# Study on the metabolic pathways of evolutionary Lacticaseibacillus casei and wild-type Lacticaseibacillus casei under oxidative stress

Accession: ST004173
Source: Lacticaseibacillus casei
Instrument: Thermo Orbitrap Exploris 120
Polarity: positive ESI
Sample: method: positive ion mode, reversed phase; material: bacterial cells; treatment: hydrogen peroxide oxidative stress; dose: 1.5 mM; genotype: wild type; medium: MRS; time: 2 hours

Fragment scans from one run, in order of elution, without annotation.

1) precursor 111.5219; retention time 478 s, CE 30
m/e INTENSITY
100.014 0.07
97.010 0.07
91.009 0.05
89.002 0.45
88.004 1.00
84.995 0.04
83.997 0.11
79.997 0.26
78.999 0.78
69.994 0.05
42.034 0.23

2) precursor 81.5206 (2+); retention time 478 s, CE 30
m/e INTENSITY
102.018 0.05
90.526 0.39
88.283 0.05
88.023 0.19
81.521 0.15
79.055 0.12
79.018 1.00
76.515 0.14
76.215 0.05
70.013 0.62
67.510 0.51
61.007 0.10
58.505 0.33
57.398 0.05
56.965 0.26
56.130 0.06
54.034 0.25
49.683 0.05
49.499 0.08
44.763 0.05
42.034 0.14

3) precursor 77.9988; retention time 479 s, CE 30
m/e INTENSITY
76.301 1.00
51.589 0.97
43.372 0.92

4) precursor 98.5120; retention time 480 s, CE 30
m/e INTENSITY
77.999 0.48
71.049 1.00
70.065 0.81
57.979 0.34
57.070 0.35
56.965 0.97
43.018 0.49
42.034 0.32

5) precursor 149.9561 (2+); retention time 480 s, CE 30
m/e INTENSITY
181.458 0.13
167.977 0.25
147.971 0.12
145.467 0.12
141.958 0.16
139.983 0.65
136.463 0.36
130.966 0.20
126.972 0.64
126.951 0.14
122.969 0.13
121.972 0.17
116.966 0.13
114.971 0.18
113.964 1.00
108.962 0.34
105.963 0.14
98.956 0.21
77.717 0.11
72.937 0.14
58.783 0.12

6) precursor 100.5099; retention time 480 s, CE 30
m/e INTENSITY
59.060 1.00
